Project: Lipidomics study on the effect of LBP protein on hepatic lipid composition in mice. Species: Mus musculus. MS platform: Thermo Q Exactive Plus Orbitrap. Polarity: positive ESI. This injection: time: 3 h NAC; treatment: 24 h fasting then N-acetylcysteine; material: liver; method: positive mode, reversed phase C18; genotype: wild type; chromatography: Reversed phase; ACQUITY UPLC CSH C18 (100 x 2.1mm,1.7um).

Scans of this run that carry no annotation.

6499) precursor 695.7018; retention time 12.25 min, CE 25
102.128:100 264.268:5

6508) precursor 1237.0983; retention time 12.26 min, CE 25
616.563:100 643.522:26 642.580:4 617.565:2

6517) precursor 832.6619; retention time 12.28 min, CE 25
832.662:100 184.073:2 208.155:1 208.180:1

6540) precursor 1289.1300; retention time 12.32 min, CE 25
668.594:100 669.599:6 643.513:5 642.580:3

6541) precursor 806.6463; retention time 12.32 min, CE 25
806.646:100 184.073:21 86.097:1

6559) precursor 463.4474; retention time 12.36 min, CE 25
463.447:100 115.857:1 407.386:1 115.867:1

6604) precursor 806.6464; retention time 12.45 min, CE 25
184.073:100 806.650:63 86.097:4

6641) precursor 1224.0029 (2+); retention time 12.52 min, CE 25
823.665:100 764.591:87 640.600:59 824.668:54 765.595:42 641.603:24 86.097:14 825.671:7 146.982:6 1625.347:5 766.598:5 1624.335:3 91.515:3 642.607:3 84.952:2 198.088:2

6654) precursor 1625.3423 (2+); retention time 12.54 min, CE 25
823.664:100 824.668:83 764.591:71 765.595:54 640.599:40 641.603:24 1625.345:18 86.097:13 825.669:6 198.089:4 146.982:4 766.598:4 91.515:3 184.073:2 91.626:2 84.951:2 642.605:2

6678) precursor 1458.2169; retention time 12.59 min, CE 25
823.665:100 764.592:98 640.600:79 86.097:21 824.661:9 184.073:7 641.601:7 765.590:5 146.981:5 204.085:5 104.106:4 110.942:4 89.957:4

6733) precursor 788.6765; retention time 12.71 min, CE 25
184.073:100 185.076:10 603.533:8 647.597:7 86.097:4 125.000:2

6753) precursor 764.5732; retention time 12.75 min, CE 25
102.128:100 623.502:34 95.086:3 184.072:2 81.070:2

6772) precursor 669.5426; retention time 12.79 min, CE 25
669.540:100 341.304:2 385.273:2 651.643:2 329.243:2 363.287:1 230.005:1 311.236:1

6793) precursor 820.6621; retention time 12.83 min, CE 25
820.661:100 205.155:1 184.073:1 205.180:1

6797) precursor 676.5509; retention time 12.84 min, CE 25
333.169:100 393.227:6 193.012:4 351.179:4 85.101:3 374.196:3 355.318:2

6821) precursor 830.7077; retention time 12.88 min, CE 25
650.644:100 668.655:34 184.073:31 282.278:23 300.289:21 264.268:13 632.633:12 318.300:11 368.388:7 185.077:5 265.252:4

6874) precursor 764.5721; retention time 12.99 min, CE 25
102.128:100 623.503:55 184.073:4 95.086:4 491.369:4 81.070:4 109.101:3 91.054:3 313.274:3 131.086:2 83.086:2

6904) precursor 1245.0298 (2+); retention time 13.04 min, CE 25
837.680:100 778.607:86 654.615:57 838.683:55 779.610:42 655.619:25 86.097:14 839.685:7 146.981:6 780.613:5 1653.370:5 93.072:3 1652.369:3 86.509:3 656.624:2 198.088:2

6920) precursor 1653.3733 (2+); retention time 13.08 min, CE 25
837.679:100 838.683:81 778.606:71 779.610:53 654.614:40 655.618:25 1653.375:17 86.097:13 839.686:9 780.612:6 198.088:5 146.981:4 184.073:3 93.072:3 93.183:2 656.620:2 86.509:2

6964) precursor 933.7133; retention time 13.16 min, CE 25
933.712:100 845.625:61 915.703:18 653.474:14 804.623:10 803.605:8 651.457:7 333.203:7 565.384:6 335.218:6 621.487:6 693.502:6 821.625:4 635.462:4 247.130:3 793.590:3 680.499:3 749.567:3 817.635:3 81.070:3 833.627:3 317.208:3

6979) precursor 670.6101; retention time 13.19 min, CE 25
670.609:100 670.879:1 670.341:1 670.824:1

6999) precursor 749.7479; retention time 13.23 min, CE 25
102.128:100 264.268:5

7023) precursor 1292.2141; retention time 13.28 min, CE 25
670.608:100 644.593:55

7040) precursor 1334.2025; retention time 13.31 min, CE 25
644.595:100 686.584:32 671.616:9 301.210:8 301.243:8 599.960:4 153.844:4

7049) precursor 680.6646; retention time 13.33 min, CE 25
551.328:100 495.265:89 607.391:80 663.455:42 264.268:33 662.646:27 439.202:11 301.239:10 282.279:10 301.206:5 378.230:5 604.597:5 602.546:5 95.086:4

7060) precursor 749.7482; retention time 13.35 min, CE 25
102.128:100 264.268:6 630.619:2

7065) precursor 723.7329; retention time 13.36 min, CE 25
102.128:100 264.268:6 604.604:2

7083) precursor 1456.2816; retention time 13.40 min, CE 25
834.677:100

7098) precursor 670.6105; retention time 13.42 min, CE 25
670.609:100 670.879:1 670.823:1 670.342:1

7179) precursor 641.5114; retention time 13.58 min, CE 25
641.510:100 339.289:2 301.227:2 313.273:2 337.273:2 359.255:2 95.086:1 606.552:1 623.619:1 342.309:1 81.070:1 341.302:1 340.293:1 361.267:1 240.272:1

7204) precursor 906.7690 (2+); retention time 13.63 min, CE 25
906.756:100 577.518:87 615.497:73 589.481:53 355.069:46 429.088:38 359.027:35 277.216:32 239.094:32 184.073:31 747.614:28 299.061:26 605.554:26 356.070:21 430.089:20 491.370:20 607.565:18 95.086:13 225.042:13 81.070:11 109.101:11 360.029:11

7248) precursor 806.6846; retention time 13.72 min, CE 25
184.073:100 575.502:21 86.097:4 313.272:3 491.409:3 125.000:2 95.086:2

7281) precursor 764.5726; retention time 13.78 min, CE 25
102.128:100 623.503:37 95.086:2 103.132:2 81.070:2

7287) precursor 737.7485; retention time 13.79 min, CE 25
102.128:100 264.268:5

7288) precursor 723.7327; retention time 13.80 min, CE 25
88.112:100 264.268:6 618.619:2

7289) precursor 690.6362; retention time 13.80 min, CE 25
690.636:100 301.220:1 102.128:1 184.074:1 575.502:1

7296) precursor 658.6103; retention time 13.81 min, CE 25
658.609:100 164.644:1

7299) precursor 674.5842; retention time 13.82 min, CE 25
674.582:100 88.112:11 102.128:5 301.211:5 301.244:4 264.268:4 133.085:3 587.844:3 297.269:3 249.813:3

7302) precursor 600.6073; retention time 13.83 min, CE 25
264.268:100 600.606:8 250.252:5

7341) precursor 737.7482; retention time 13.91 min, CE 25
102.128:100 264.268:5

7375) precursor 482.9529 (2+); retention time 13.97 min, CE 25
825.762:100 140.143:43 826.765:36 482.953:33 91.749:3 413.384:3 783.716:3 426.392:3

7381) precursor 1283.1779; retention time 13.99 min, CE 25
658.610:100 647.558:5

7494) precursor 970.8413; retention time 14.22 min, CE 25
102.128:100 88.113:3

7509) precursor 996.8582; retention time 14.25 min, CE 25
102.128:100 88.112:2

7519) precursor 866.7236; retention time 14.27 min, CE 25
95.086:100 301.214:96 102.128:83 81.070:68 610.451:59 109.101:51 123.117:49 184.074:49 683.651:48 609.446:46 159.116:45 216.924:43 121.101:42 546.453:41 91.055:41 586.459:41 612.476:37 577.508:36 93.070:35 119.086:35 184.912:34 550.505:34

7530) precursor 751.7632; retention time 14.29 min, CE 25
102.128:100 264.268:5 88.112:4

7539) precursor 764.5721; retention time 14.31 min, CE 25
102.128:100 623.503:29 115.123:2 95.086:2

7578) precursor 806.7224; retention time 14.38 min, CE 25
184.073:100 88.112:46 575.502:10 547.471:7 86.097:4

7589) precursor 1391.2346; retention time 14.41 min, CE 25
672.625:100 741.599:71 485.356:4 597.481:2

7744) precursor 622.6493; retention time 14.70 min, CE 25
268.299:100 604.638:63 354.372:33 622.649:22 286.310:19 264.267:5 97.101:4 83.086:3 254.283:3 111.116:2

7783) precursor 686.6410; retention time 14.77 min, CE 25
686.641:100 341.304:2

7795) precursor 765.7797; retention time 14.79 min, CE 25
102.128:100 624.506:12 578.512:5 103.131:5 577.510:3 491.399:2 264.267:2 492.405:2

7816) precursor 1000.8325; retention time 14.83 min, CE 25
102.128:100 85.102:2 88.112:2

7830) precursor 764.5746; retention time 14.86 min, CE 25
102.128:100 623.503:35 577.509:10 491.401:5 576.506:4 490.397:4 95.086:4 466.397:4 81.070:3 467.399:3 109.101:3 579.527:2 313.273:2 83.086:2 93.070:2

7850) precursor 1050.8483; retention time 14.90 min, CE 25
102.128:100 85.102:3 88.112:2

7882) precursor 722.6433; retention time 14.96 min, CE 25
88.112:100 339.289:2

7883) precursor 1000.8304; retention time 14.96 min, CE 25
102.128:100 85.102:2

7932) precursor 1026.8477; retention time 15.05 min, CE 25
102.128:100 85.102:2

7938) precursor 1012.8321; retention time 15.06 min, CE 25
88.112:100 88.076:3

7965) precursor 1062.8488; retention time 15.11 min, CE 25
88.112:100 88.076:2
